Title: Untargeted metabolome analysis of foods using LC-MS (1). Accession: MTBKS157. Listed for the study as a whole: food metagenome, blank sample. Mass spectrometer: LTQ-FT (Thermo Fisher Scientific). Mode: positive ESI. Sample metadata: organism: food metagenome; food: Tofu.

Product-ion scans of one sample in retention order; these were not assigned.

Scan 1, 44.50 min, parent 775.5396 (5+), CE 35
m/z 749.696 (rel. int. 18) 760.691 (rel. int. 24) 763.240 (rel. int. 12) 765.471 (rel. int. 10) 811.529 (rel. int. 29) 815.477 (rel. int. 21) 901.341 (rel. int. 29) 904.129 (rel. int. 10) 918.711 (rel. int. 14) 922.680 (rel. int. 23) 923.334 (rel. int. 29) 927.009 (rel. int. 13) 932.756 (rel. int. 20) 936.873 (rel. int. 100) 944.991 (rel. int. 39) 951.170 (rel. int. 11) 952.017 (rel. int. 27) 1998.671 (rel. int. 11).

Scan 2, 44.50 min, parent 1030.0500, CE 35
m/z 811.262 (rel. int. 12) 900.228 (rel. int. 13) 990.554 (rel. int. 43) 991.305 (rel. int. 13) 993.803 (rel. int. 100) 1007.226 (rel. int. 21).

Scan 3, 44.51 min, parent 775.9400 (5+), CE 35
m/z 749.923 (rel. int. 16) 757.564 (rel. int. 15) 760.901 (rel. int. 19) 765.737 (rel. int. 10) 811.751 (rel. int. 27) 918.603 (rel. int. 15) 923.068 (rel. int. 38) 923.889 (rel. int. 13) 927.092 (rel. int. 15) 927.837 (rel. int. 11) 932.240 (rel. int. 12) 937.015 (rel. int. 100) 945.277 (rel. int. 13) 951.590 (rel. int. 10) 1948.803 (rel. int. 31) 1964.173 (rel. int. 37) 1975.765 (rel. int. 10) 1978.878 (rel. int. 13).

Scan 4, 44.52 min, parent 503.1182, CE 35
m/z 255.134 (rel. int. 100) 256.092 (rel. int. 97).

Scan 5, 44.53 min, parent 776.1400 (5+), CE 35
m/z 749.749 (rel. int. 19) 760.247 (rel. int. 16) 761.012 (rel. int. 18) 763.465 (rel. int. 21) 811.615 (rel. int. 35) 815.826 (rel. int. 23) 901.694 (rel. int. 31) 919.264 (rel. int. 19) 923.403 (rel. int. 77) 927.153 (rel. int. 21) 932.305 (rel. int. 17) 936.897 (rel. int. 100) 937.591 (rel. int. 38) 941.691 (rel. int. 18) 945.046 (rel. int. 32) 945.804 (rel. int. 19) 951.913 (rel. int. 21) 954.520 (rel. int. 17).

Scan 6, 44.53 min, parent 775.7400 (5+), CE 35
m/z 749.694 (rel. int. 17) 760.778 (rel. int. 23) 765.400 (rel. int. 16) 811.181 (rel. int. 15) 811.884 (rel. int. 41) 815.852 (rel. int. 15) 901.378 (rel. int. 29) 918.967 (rel. int. 25) 922.730 (rel. int. 27) 923.380 (rel. int. 47) 927.312 (rel. int. 17) 932.922 (rel. int. 17) 936.967 (rel. int. 100) 940.236 (rel. int. 12) 941.241 (rel. int. 15) 944.866 (rel. int. 34) 947.533 (rel. int. 16) 951.862 (rel. int. 28).

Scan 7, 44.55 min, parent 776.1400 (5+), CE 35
m/z 749.679 (rel. int. 15) 757.465 (rel. int. 18) 760.953 (rel. int. 26) 763.298 (rel. int. 14) 811.328 (rel. int. 26) 812.001 (rel. int. 21) 815.640 (rel. int. 17) 901.258 (rel. int. 27) 918.763 (rel. int. 32) 923.252 (rel. int. 88) 927.469 (rel. int. 18) 932.789 (rel. int. 20) 937.018 (rel. int. 100) 945.083 (rel. int. 25) 947.620 (rel. int. 16) 951.683 (rel. int. 21) 952.447 (rel. int. 12) 1955.668 (rel. int. 11).

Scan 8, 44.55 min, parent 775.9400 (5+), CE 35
m/z 760.841 (rel. int. 18) 763.660 (rel. int. 13) 765.336 (rel. int. 20) 811.615 (rel. int. 47) 815.913 (rel. int. 13) 900.686 (rel. int. 13) 901.498 (rel. int. 15) 919.191 (rel. int. 13) 922.692 (rel. int. 29) 923.445 (rel. int. 67) 927.719 (rel. int. 15) 932.533 (rel. int. 15) 937.003 (rel. int. 100) 944.970 (rel. int. 17) 947.624 (rel. int. 37) 951.936 (rel. int. 23) 1896.327 (rel. int. 18) 1989.010 (rel. int. 23).

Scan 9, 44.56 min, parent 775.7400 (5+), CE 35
m/z 760.596 (rel. int. 28) 761.641 (rel. int. 13) 763.435 (rel. int. 14) 811.441 (rel. int. 56) 815.499 (rel. int. 16) 901.428 (rel. int. 20) 918.609 (rel. int. 20) 923.245 (rel. int. 72) 926.963 (rel. int. 13) 932.411 (rel. int. 13) 936.915 (rel. int. 100) 944.800 (rel. int. 17) 947.533 (rel. int. 22) 952.052 (rel. int. 22) 954.603 (rel. int. 16) 1905.095 (rel. int. 12) 1966.227 (rel. int. 13) 1998.741 (rel. int. 18).

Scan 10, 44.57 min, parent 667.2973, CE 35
m/z 337.158 (rel. int. 1) 401.296 (rel. int. 1) 452.305 (rel. int. 7) 478.128 (rel. int. 5) 496.102 (rel. int. 3) 510.280 (rel. int. 100) 575.305 (rel. int. 2) 591.411 (rel. int. 1) 599.323 (rel. int. 4) 607.264 (rel. int. 3) 617.237 (rel. int. 6) 631.350 (rel. int. 25) 635.294 (rel. int. 91) 648.172 (rel. int. 1) 649.216 (rel. int. 7) 650.272 (rel. int. 2).

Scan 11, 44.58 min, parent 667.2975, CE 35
m/z 337.230 (rel. int. 2) 452.332 (rel. int. 6) 478.217 (rel. int. 6) 496.082 (rel. int. 2) 498.240 (rel. int. 1) 510.232 (rel. int. 100) 575.238 (rel. int. 2) 591.266 (rel. int. 1) 599.204 (rel. int. 2) 607.311 (rel. int. 3) 617.339 (rel. int. 6) 631.337 (rel. int. 23) 635.319 (rel. int. 81) 649.254 (rel. int. 6) 650.297 (rel. int. 1).

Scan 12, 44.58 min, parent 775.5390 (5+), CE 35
m/z 757.566 (rel. int. 19) 760.921 (rel. int. 19) 763.690 (rel. int. 18) 811.464 (rel. int. 43) 812.233 (rel. int. 23) 897.004 (rel. int. 14) 901.126 (rel. int. 23) 918.562 (rel. int. 17) 923.170 (rel. int. 100) 926.976 (rel. int. 16) 932.773 (rel. int. 14) 937.105 (rel. int. 96) 941.109 (rel. int. 15) 944.670 (rel. int. 20) 947.333 (rel. int. 18) 952.010 (rel. int. 30) 1943.034 (rel. int. 20) 1970.600 (rel. int. 13).

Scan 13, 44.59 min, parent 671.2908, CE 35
m/z 365.181 (rel. int. 31) 511.237 (rel. int. 6) 512.363 (rel. int. 12) 513.338 (rel. int. 26) 514.467 (rel. int. 7) 522.594 (rel. int. 4) 527.022 (rel. int. 4) 599.247 (rel. int. 10) 617.202 (rel. int. 19) 632.979 (rel. int. 5) 634.470 (rel. int. 31) 635.230 (rel. int. 100) 637.637 (rel. int. 4) 638.465 (rel. int. 34) 639.393 (rel. int. 7) 652.277 (rel. int. 13) 653.231 (rel. int. 71) 660.227 (rel. int. 4).

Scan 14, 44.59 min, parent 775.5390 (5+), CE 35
m/z 749.885 (rel. int. 19) 760.930 (rel. int. 25) 811.744 (rel. int. 68) 901.592 (rel. int. 15) 918.747 (rel. int. 20) 923.277 (rel. int. 100) 927.277 (rel. int. 19) 932.750 (rel. int. 18) 936.488 (rel. int. 20) 937.196 (rel. int. 76) 944.711 (rel. int. 25) 945.574 (rel. int. 17) 947.741 (rel. int. 17) 951.701 (rel. int. 17) 952.519 (rel. int. 19) 954.571 (rel. int. 16) 1949.411 (rel. int. 22) 1977.753 (rel. int. 17).

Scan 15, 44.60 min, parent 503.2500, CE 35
m/z 255.068 (rel. int. 100).

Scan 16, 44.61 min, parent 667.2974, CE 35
m/z 401.202 (rel. int. 1) 452.260 (rel. int. 7) 478.232 (rel. int. 6) 496.247 (rel. int. 3) 510.278 (rel. int. 100) 575.333 (rel. int. 1) 599.287 (rel. int. 4) 607.197 (rel. int. 3) 617.302 (rel. int. 5) 631.370 (rel. int. 24) 635.324 (rel. int. 81) 649.245 (rel. int. 6) 650.253 (rel. int. 1).

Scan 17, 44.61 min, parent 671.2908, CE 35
m/z 301.064 (rel. int. 6) 306.949 (rel. int. 8) 329.035 (rel. int. 5) 365.121 (rel. int. 55) 510.977 (rel. int. 9) 512.142 (rel. int. 20) 513.367 (rel. int. 36) 526.895 (rel. int. 6) 599.060 (rel. int. 6) 617.260 (rel. int. 16) 620.396 (rel. int. 4) 634.423 (rel. int. 29) 635.300 (rel. int. 100) 638.354 (rel. int. 35) 639.489 (rel. int. 8) 652.465 (rel. int. 16) 653.132 (rel. int. 74) 659.884 (rel. int. 4).

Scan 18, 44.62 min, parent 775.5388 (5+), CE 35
m/z 760.973 (rel. int. 32) 763.162 (rel. int. 24) 763.863 (rel. int. 25) 765.330 (rel. int. 21) 807.180 (rel. int. 25) 811.535 (rel. int. 100) 897.051 (rel. int. 25) 901.171 (rel. int. 26) 918.734 (rel. int. 53) 923.025 (rel. int. 78) 923.725 (rel. int. 78) 933.050 (rel. int. 21) 936.859 (rel. int. 70) 937.674 (rel. int. 34) 945.149 (rel. int. 52) 948.213 (rel. int. 26) 952.483 (rel. int. 31) 955.003 (rel. int. 21).

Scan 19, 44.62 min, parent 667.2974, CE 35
m/z 452.290 (rel. int. 5) 453.386 (rel. int. 3) 478.171 (rel. int. 5) 479.273 (rel. int. 3) 496.093 (rel. int. 3) 510.271 (rel. int. 100) 511.253 (rel. int. 63) 599.336 (rel. int. 3) 607.220 (rel. int. 3) 608.337 (rel. int. 3) 617.265 (rel. int. 5) 618.256 (rel. int. 4) 631.307 (rel. int. 21) 632.403 (rel. int. 16) 635.351 (rel. int. 64) 636.321 (rel. int. 57) 649.258 (rel. int. 6) 650.262 (rel. int. 7).

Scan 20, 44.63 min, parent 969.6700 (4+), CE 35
m/z 918.459 (rel. int. 11) 923.262 (rel. int. 19) 946.409 (rel. int. 8) 950.780 (rel. int. 9) 951.659 (rel. int. 8) 953.933 (rel. int. 8) 1052.525 (rel. int. 7) 1053.154 (rel. int. 8) 1081.700 (rel. int. 17) 1195.461 (rel. int. 26) 1196.359 (rel. int. 8) 1200.600 (rel. int. 7) 1201.650 (rel. int. 100) 1230.330 (rel. int. 17) 1231.006 (rel. int. 7) 1958.906 (rel. int. 7) 1973.116 (rel. int. 11) 1995.093 (rel. int. 13).

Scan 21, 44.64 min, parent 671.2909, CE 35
m/z 300.803 (rel. int. 4) 306.804 (rel. int. 4) 365.170 (rel. int. 30) 511.353 (rel. int. 4) 512.225 (rel. int. 14) 513.217 (rel. int. 31) 598.981 (rel. int. 7) 617.097 (rel. int. 20) 631.988 (rel. int. 5) 634.441 (rel. int. 29) 635.214 (rel. int. 100) 636.305 (rel. int. 3) 638.310 (rel. int. 36) 639.577 (rel. int. 6) 652.638 (rel. int. 23) 653.239 (rel. int. 56) 660.053 (rel. int. 4) 662.198 (rel. int. 5).

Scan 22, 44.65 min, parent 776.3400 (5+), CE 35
m/z 760.769 (rel. int. 20) 763.395 (rel. int. 20) 765.627 (rel. int. 20) 789.951 (rel. int. 17) 811.748 (rel. int. 100) 901.399 (rel. int. 20) 918.778 (rel. int. 29) 919.476 (rel. int. 14) 922.945 (rel. int. 65) 923.604 (rel. int. 95) 932.973 (rel. int. 19) 936.786 (rel. int. 64) 937.428 (rel. int. 53) 943.526 (rel. int. 16) 944.903 (rel. int. 20) 947.574 (rel. int. 26) 952.210 (rel. int. 26) 954.479 (rel. int. 22).

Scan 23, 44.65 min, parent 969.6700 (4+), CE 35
m/z 918.556 (rel. int. 17) 919.186 (rel. int. 13) 923.138 (rel. int. 33) 946.269 (rel. int. 17) 950.191 (rel. int. 9) 951.063 (rel. int. 11) 953.637 (rel. int. 10) 956.544 (rel. int. 8) 1052.305 (rel. int. 9) 1081.885 (rel. int. 12) 1139.423 (rel. int. 20) 1186.779 (rel. int. 15) 1195.448 (rel. int. 23) 1196.167 (rel. int. 16) 1201.062 (rel. int. 68) 1201.789 (rel. int. 100) 1230.085 (rel. int. 15) 1230.758 (rel. int. 23).

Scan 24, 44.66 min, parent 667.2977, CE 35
m/z 452.297 (rel. int. 6) 453.400 (rel. int. 3) 478.150 (rel. int. 5) 479.218 (rel. int. 3) 496.098 (rel. int. 3) 510.250 (rel. int. 100) 511.261 (rel. int. 65) 599.356 (rel. int. 3) 600.269 (rel. int. 2) 607.258 (rel. int. 2) 617.259 (rel. int. 4) 618.273 (rel. int. 4) 631.262 (rel. int. 21) 632.271 (rel. int. 22) 635.329 (rel. int. 61) 636.298 (rel. int. 52) 649.228 (rel. int. 5) 650.251 (rel. int. 7).

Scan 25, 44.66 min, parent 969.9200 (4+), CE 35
m/z 914.273 (rel. int. 7) 918.698 (rel. int. 20) 923.280 (rel. int. 27) 947.146 (rel. int. 13) 951.104 (rel. int. 15) 956.646 (rel. int. 7) 1052.505 (rel. int. 10) 1081.990 (rel. int. 26) 1139.077 (rel. int. 8) 1139.756 (rel. int. 7) 1191.737 (rel. int. 8) 1192.598 (rel. int. 7) 1195.385 (rel. int. 16) 1196.122 (rel. int. 21) 1201.271 (rel. int. 100) 1202.136 (rel. int. 45) 1230.354 (rel. int. 22) 1231.092 (rel. int. 16).

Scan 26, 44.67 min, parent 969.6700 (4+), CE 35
m/z 918.770 (rel. int. 19) 923.191 (rel. int. 29) 928.353 (rel. int. 6) 946.495 (rel. int. 13) 950.991 (rel. int. 10) 953.684 (rel. int. 6) 956.417 (rel. int. 9) 1052.937 (rel. int. 12) 1081.429 (rel. int. 13) 1082.090 (rel. int. 10) 1139.431 (rel. int. 10) 1150.278 (rel. int. 6) 1186.486 (rel. int. 6) 1195.503 (rel. int. 14) 1196.195 (rel. int. 12) 1201.522 (rel. int. 100) 1230.380 (rel. int. 24) 1231.038 (rel. int. 9).

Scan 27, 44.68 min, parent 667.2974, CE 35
m/z 452.312 (rel. int. 5) 453.311 (rel. int. 4) 478.146 (rel. int. 4) 479.262 (rel. int. 5) 496.127 (rel. int. 3) 510.272 (rel. int. 72) 511.286 (rel. int. 100) 600.345 (rel. int. 5) 608.303 (rel. int. 4) 617.219 (rel. int. 4) 618.267 (rel. int. 8) 631.308 (rel. int. 14) 632.283 (rel. int. 29) 635.297 (rel. int. 41) 636.380 (rel. int. 77) 649.226 (rel. int. 4) 650.230 (rel. int. 10) 651.360 (rel. int. 2).

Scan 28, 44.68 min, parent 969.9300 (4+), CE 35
m/z 918.679 (rel. int. 18) 923.382 (rel. int. 33) 928.097 (rel. int. 7) 939.623 (rel. int. 8) 946.487 (rel. int. 11) 947.510 (rel. int. 8) 950.701 (rel. int. 13) 954.171 (rel. int. 8) 1052.625 (rel. int. 9) 1081.882 (rel. int. 26) 1139.626 (rel. int. 17) 1186.911 (rel. int. 11) 1195.699 (rel. int. 34) 1196.609 (rel. int. 7) 1201.119 (rel. int. 53) 1201.847 (rel. int. 100) 1230.638 (rel. int. 42) 1272.273 (rel. int. 10).

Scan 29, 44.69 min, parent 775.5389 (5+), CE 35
m/z 760.943 (rel. int. 26) 763.201 (rel. int. 21) 765.377 (rel. int. 25) 811.797 (rel. int. 100) 901.541 (rel. int. 29) 919.189 (rel. int. 40) 923.063 (rel. int. 77) 923.744 (rel. int. 89) 927.338 (rel. int. 26) 932.899 (rel. int. 19) 936.982 (rel. int. 100) 937.772 (rel. int. 26) 943.207 (rel. int. 19) 945.145 (rel. int. 27) 947.902 (rel. int. 27) 951.779 (rel. int. 19) 952.398 (rel. int. 18) 955.079 (rel. int. 19).

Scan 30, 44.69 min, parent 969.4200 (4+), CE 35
m/z 918.982 (rel. int. 9) 923.073 (rel. int. 25) 928.374 (rel. int. 9) 946.345 (rel. int. 13) 949.732 (rel. int. 7) 950.576 (rel. int. 7) 1052.757 (rel. int. 10) 1081.617 (rel. int. 27) 1139.391 (rel. int. 10) 1155.587 (rel. int. 7) 1186.530 (rel. int. 8) 1191.954 (rel. int. 8) 1195.419 (rel. int. 21) 1196.115 (rel. int. 12) 1201.448 (rel. int. 100) 1230.310 (rel. int. 35) 1268.643 (rel. int. 8) 1973.573 (rel. int. 12).

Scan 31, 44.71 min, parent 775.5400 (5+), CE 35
m/z 749.564 (rel. int. 18) 765.334 (rel. int. 20) 806.924 (rel. int. 16) 811.490 (rel. int. 76) 896.901 (rel. int. 20) 901.208 (rel. int. 28) 918.566 (rel. int. 30) 923.040 (rel. int. 100) 927.087 (rel. int. 16) 936.752 (rel. int. 75) 940.521 (rel. int. 13) 943.019 (rel. int. 19) 944.995 (rel. int. 21) 947.407 (rel. int. 16) 951.794 (rel. int. 20) 954.509 (rel. int. 16) 1978.382 (rel. int. 26) 1998.770 (rel. int. 15).

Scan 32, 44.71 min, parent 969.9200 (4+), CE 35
m/z 918.755 (rel. int. 13) 923.329 (rel. int. 18) 928.195 (rel. int. 5) 946.407 (rel. int. 9) 953.703 (rel. int. 5) 956.882 (rel. int. 5) 1052.555 (rel. int. 8) 1053.364 (rel. int. 6) 1081.601 (rel. int. 16) 1139.574 (rel. int. 7) 1186.703 (rel. int. 5) 1195.458 (rel. int. 13) 1196.186 (rel. int. 18) 1200.609 (rel. int. 6) 1201.539 (rel. int. 100) 1230.310 (rel. int. 19) 1231.101 (rel. int. 8) 1273.068 (rel. int. 6).

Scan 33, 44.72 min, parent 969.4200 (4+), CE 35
m/z 918.625 (rel. int. 13) 923.035 (rel. int. 19) 928.314 (rel. int. 6) 946.376 (rel. int. 13) 950.782 (rel. int. 9) 953.317 (rel. int. 5) 956.305 (rel. int. 8) 1052.644 (rel. int. 15) 1081.681 (rel. int. 20) 1139.385 (rel. int. 9) 1186.644 (rel. int. 10) 1192.005 (rel. int. 7) 1195.496 (rel. int. 20) 1196.169 (rel. int. 6) 1201.488 (rel. int. 100) 1230.094 (rel. int. 18) 1230.721 (rel. int. 11) 1272.269 (rel. int. 8).

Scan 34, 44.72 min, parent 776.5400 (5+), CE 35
m/z 749.778 (rel. int. 14) 761.102 (rel. int. 17) 763.564 (rel. int. 22) 765.460 (rel. int. 13) 807.159 (rel. int. 11) 811.862 (rel. int. 65) 901.525 (rel. int. 18) 919.008 (rel. int. 17) 922.697 (rel. int. 15) 923.440 (rel. int. 100) 936.911 (rel. int. 54) 937.657 (rel. int. 27) 943.421 (rel. int. 11) 945.165 (rel. int. 15) 947.518 (rel. int. 11) 952.064 (rel. int. 16) 954.633 (rel. int. 12) 1972.413 (rel. int. 18).

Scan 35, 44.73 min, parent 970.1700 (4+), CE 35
m/z 918.563 (rel. int. 13) 922.892 (rel. int. 7) 923.551 (rel. int. 19) 951.387 (rel. int. 9) 954.605 (rel. int. 7) 1052.866 (rel. int. 15) 1081.656 (rel. int. 20) 1082.470 (rel. int. 7) 1139.557 (rel. int. 9) 1195.396 (rel. int. 10) 1196.331 (rel. int. 22) 1201.590 (rel. int. 100) 1202.390 (rel. int. 23) 1230.403 (rel. int. 20) 1231.241 (rel. int. 13) 1926.775 (rel. int. 10) 1979.948 (rel. int. 11) 1999.342 (rel. int. 18).

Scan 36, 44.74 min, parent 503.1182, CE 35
m/z 255.068 (rel. int. 100).

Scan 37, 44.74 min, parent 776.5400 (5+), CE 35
m/z 749.776 (rel. int. 16) 763.584 (rel. int. 17) 765.593 (rel. int. 19) 790.008 (rel. int. 11) 811.650 (rel. int. 69) 901.506 (rel. int. 28) 918.580 (rel. int. 20) 919.600 (rel. int. 16) 922.809 (rel. int. 20) 923.528 (rel. int. 100) 936.862 (rel. int. 55) 937.554 (rel. int. 38) 945.097 (rel. int. 12) 947.461 (rel. int. 21) 948.151 (rel. int. 11) 952.409 (rel. int. 22) 954.526 (rel. int. 13) 1975.643 (rel. int. 13).

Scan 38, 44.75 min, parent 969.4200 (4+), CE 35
m/z 918.863 (rel. int. 37) 922.986 (rel. int. 39) 946.559 (rel. int. 11) 947.603 (rel. int. 10) 953.692 (rel. int. 11) 956.259 (rel. int. 18) 1052.269 (rel. int. 15) 1052.904 (rel. int. 16) 1081.928 (rel. int. 34) 1139.482 (rel. int. 12) 1186.305 (rel. int. 16) 1191.830 (rel. int. 11) 1195.529 (rel. int. 38) 1196.222 (rel. int. 10) 1201.113 (rel. int. 100) 1201.730 (rel. int. 81) 1229.956 (rel. int. 14) 1230.563 (rel. int. 41).

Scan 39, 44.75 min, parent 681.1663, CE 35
m/z 271.081 (rel. int. 88) 287.160 (rel. int. 24) 319.162 (rel. int. 4) 329.136 (rel. int. 4) 337.207 (rel. int. 3) 433.183 (rel. int. 22) 457.314 (rel. int. 3) 500.998 (rel. int. 7) 519.066 (rel. int. 100) 535.104 (rel. int. 72) 576.889 (rel. int. 3) 603.340 (rel. int. 3) 627.143 (rel. int. 4) 631.190 (rel. int. 6) 645.222 (rel. int. 25) 662.578 (rel. int. 12) 663.322 (rel. int. 22) 671.974 (rel. int. 3).

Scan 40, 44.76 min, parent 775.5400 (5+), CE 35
m/z 749.329 (rel. int. 14) 760.757 (rel. int. 15) 763.412 (rel. int. 19) 765.214 (rel. int. 18) 807.082 (rel. int. 17) 811.456 (rel. int. 67) 896.980 (rel. int. 12) 901.351 (rel. int. 16) 918.445 (rel. int. 28) 923.019 (rel. int. 100) 932.820 (rel. int. 15) 936.728 (rel. int. 77) 943.026 (rel. int. 14) 944.852 (rel. int. 15) 947.421 (rel. int. 21) 951.728 (rel. int. 25) 954.512 (rel. int. 15) 1993.724 (rel. int. 33).

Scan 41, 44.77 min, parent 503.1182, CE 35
m/z 255.044 (rel. int. 100).

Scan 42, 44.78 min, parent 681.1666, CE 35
m/z 271.140 (rel. int. 51) 287.126 (rel. int. 15) 313.220 (rel. int. 5) 319.018 (rel. int. 6) 337.272 (rel. int. 3) 397.139 (rel. int. 4) 415.243 (rel. int. 5) 433.152 (rel. int. 12) 501.056 (rel. int. 4) 517.208 (rel. int. 2) 519.185 (rel. int. 100) 535.050 (rel. int. 49) 540.212 (rel. int. 2) 595.045 (rel. int. 2) 645.154 (rel. int. 19) 662.615 (rel. int. 2) 663.377 (rel. int. 18) 666.656 (rel. int. 2).

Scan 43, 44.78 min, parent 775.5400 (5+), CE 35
m/z 760.262 (rel. int. 16) 761.048 (rel. int. 19) 763.242 (rel. int. 19) 765.121 (rel. int. 24) 806.934 (rel. int. 21) 811.444 (rel. int. 75) 901.320 (rel. int. 37) 918.665 (rel. int. 28) 923.064 (rel. int. 92) 926.966 (rel. int. 18) 936.756 (rel. int. 100) 942.989 (rel. int. 28) 945.080 (rel. int. 24) 947.503 (rel. int. 30) 951.736 (rel. int. 21) 954.413 (rel. int. 23) 1993.122 (rel. int. 28) 1996.313 (rel. int. 21).

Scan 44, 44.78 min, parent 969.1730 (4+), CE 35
m/z 918.703 (rel. int. 16) 923.170 (rel. int. 30) 923.878 (rel. int. 11) 946.669 (rel. int. 20) 960.770 (rel. int. 8) 1052.614 (rel. int. 14) 1081.734 (rel. int. 27) 1082.499 (rel. int. 13) 1139.929 (rel. int. 10) 1192.392 (rel. int. 12) 1195.582 (rel. int. 30) 1196.330 (rel. int. 18) 1201.338 (rel. int. 100) 1202.177 (rel. int. 72) 1230.406 (rel. int. 30) 1231.299 (rel. int. 23) 1272.356 (rel. int. 12) 1998.458 (rel. int. 17).

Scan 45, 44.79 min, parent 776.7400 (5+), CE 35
m/z 749.779 (rel. int. 11) 757.347 (rel. int. 8) 761.000 (rel. int. 15) 763.552 (rel. int. 14) 765.242 (rel. int. 18) 811.415 (rel. int. 31) 812.044 (rel. int. 56) 902.097 (rel. int. 9) 918.638 (rel. int. 19) 919.517 (rel. int. 13) 923.501 (rel. int. 100) 937.235 (rel. int. 86) 938.221 (rel. int. 9) 941.854 (rel. int. 9) 943.260 (rel. int. 10) 945.089 (rel. int. 19) 947.734 (rel. int. 13) 952.080 (rel. int. 23).

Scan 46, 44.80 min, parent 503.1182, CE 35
m/z 255.070 (rel. int. 100).

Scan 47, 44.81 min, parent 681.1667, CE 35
m/z 271.173 (rel. int. 58) 287.097 (rel. int. 12) 329.233 (rel. int. 2) 337.171 (rel. int. 2) 397.139 (rel. int. 3) 433.192 (rel. int. 15) 475.201 (rel. int. 2) 501.223 (rel. int. 4) 506.282 (rel. int. 2) 519.174 (rel. int. 100) 535.042 (rel. int. 33) 540.326 (rel. int. 3) 559.319 (rel. int. 2) 631.249 (rel. int. 5) 645.234 (rel. int. 12) 649.428 (rel. int. 3) 662.571 (rel. int. 5) 663.257 (rel. int. 12).

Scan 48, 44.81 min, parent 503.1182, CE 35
m/z 255.075 (rel. int. 100) 256.074 (rel. int. 94) 257.068 (rel. int. 64) 486.368 (rel. int. 1) 487.158 (rel. int. 2).

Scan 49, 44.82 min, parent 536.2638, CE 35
m/z 176.059 (rel. int. 2) 272.985 (rel. int. 1) 372.309 (rel. int. 2) 389.675 (rel. int. 2) 390.309 (rel. int. 10) 407.257 (rel. int. 100) 447.350 (rel. int. 2) 518.289 (rel. int. 4).

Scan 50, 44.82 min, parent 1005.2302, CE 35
m/z 495.969 (rel. int. 33) 514.791 (rel. int. 34) 552.874 (rel. int. 69) 708.589 (rel. int. 37) 757.403 (rel. int. 47) 816.414 (rel. int. 36) 846.450 (rel. int. 51) 899.022 (rel. int. 39) 927.859 (rel. int. 51) 934.069 (rel. int. 48) 954.269 (rel. int. 54) 959.268 (rel. int. 69) 973.051 (rel. int. 94) 981.355 (rel. int. 73) 982.316 (rel. int. 82) 984.482 (rel. int. 82) 987.922 (rel. int. 36) 991.286 (rel. int. 100).

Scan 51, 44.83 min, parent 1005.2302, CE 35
m/z 448.197 (rel. int. 30) 590.340 (rel. int. 34) 694.601 (rel. int. 75) 756.084 (rel. int. 64) 808.982 (rel. int. 60) 846.282 (rel. int. 42) 863.999 (rel. int. 40) 871.032 (rel. int. 37) 927.015 (rel. int. 82) 950.620 (rel. int. 41) 951.220 (rel. int. 42) 962.195 (rel. int. 34) 972.083 (rel. int. 99) 975.523 (rel. int. 40) 985.075 (rel. int. 42) 988.311 (rel. int. 88) 990.449 (rel. int. 53) 991.472 (rel. int. 100).

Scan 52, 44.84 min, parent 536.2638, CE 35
m/z 176.019 (rel. int. 2) 273.067 (rel. int. 2) 372.298 (rel. int. 2) 390.245 (rel. int. 11) 407.274 (rel. int. 100) 447.367 (rel. int. 2) 518.329 (rel. int. 2).

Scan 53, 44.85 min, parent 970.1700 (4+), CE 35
m/z 918.610 (rel. int. 12) 919.362 (rel. int. 13) 923.253 (rel. int. 30) 928.402 (rel. int. 10) 946.502 (rel. int. 15) 950.919 (rel. int. 11) 951.826 (rel. int. 10) 956.619 (rel. int. 13) 1052.569 (rel. int. 13) 1082.135 (rel. int. 17) 1139.779 (rel. int. 19) 1195.858 (rel. int. 31) 1196.920 (rel. int. 9) 1201.178 (rel. int. 65) 1201.951 (rel. int. 100) 1230.607 (rel. int. 26) 1231.406 (rel. int. 12) 1994.981 (rel. int. 68).

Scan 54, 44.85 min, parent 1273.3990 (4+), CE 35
m/z 655.643 (rel. int. 3) 1216.157 (rel. int. 2) 1220.235 (rel. int. 7) 1473.983 (rel. int. 19) 1479.689 (rel. int. 100) 1511.696 (rel. int. 3) 1517.446 (rel. int. 19) 1554.492 (rel. int. 3) 1559.985 (rel. int. 3) 1583.300 (rel. int. 6) 1589.089 (rel. int. 20) 1621.020 (rel. int. 2) 1626.780 (rel. int. 11) 1918.316 (rel. int. 5) 1928.253 (rel. int. 6) 1979.504 (rel. int. 4) 1983.479 (rel. int. 4) 1998.991 (rel. int. 4).

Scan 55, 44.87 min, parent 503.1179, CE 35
m/z 255.131 (rel. int. 100) 256.090 (rel. int. 67).

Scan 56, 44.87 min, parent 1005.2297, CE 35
m/z 509.486 (rel. int. 6) 549.521 (rel. int. 9) 689.113 (rel. int. 6) 694.341 (rel. int. 26) 709.867 (rel. int. 7) 739.180 (rel. int. 13) 756.297 (rel. int. 12) 839.666 (rel. int. 7) 859.334 (rel. int. 23) 926.924 (rel. int. 23) 928.529 (rel. int. 22) 934.030 (rel. int. 38) 975.747 (rel. int. 24) 984.470 (rel. int. 7) 985.405 (rel. int. 12) 987.279 (rel. int. 21) 991.430 (rel. int. 29) 994.165 (rel. int. 100).

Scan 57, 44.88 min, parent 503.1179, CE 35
m/z 255.077 (rel. int. 99) 256.086 (rel. int. 100) 257.086 (rel. int. 67) 460.998 (rel. int. 1) 486.064 (rel. int. 2).

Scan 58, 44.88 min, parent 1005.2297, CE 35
m/z 505.056 (rel. int. 25) 690.148 (rel. int. 22) 710.283 (rel. int. 19) 767.585 (rel. int. 30) 848.834 (rel. int. 29) 884.645 (rel. int. 40) 919.953 (rel. int. 40) 935.108 (rel. int. 71) 937.071 (rel. int. 20) 943.164 (rel. int. 31) 951.807 (rel. int. 38) 973.469 (rel. int. 36) 978.513 (rel. int. 55) 982.324 (rel. int. 49) 984.637 (rel. int. 41) 990.567 (rel. int. 100) 991.172 (rel. int. 45) 991.940 (rel. int. 79).

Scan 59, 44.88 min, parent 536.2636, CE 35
m/z 176.027 (rel. int. 2) 273.192 (rel. int. 1) 288.134 (rel. int. 3) 300.048 (rel. int. 1) 372.244 (rel. int. 3) 390.272 (rel. int. 9) 407.238 (rel. int. 100) 447.429 (rel. int. 2) 518.224 (rel. int. 1).

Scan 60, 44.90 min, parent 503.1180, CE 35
m/z 255.124 (rel. int. 100) 256.103 (rel. int. 67).
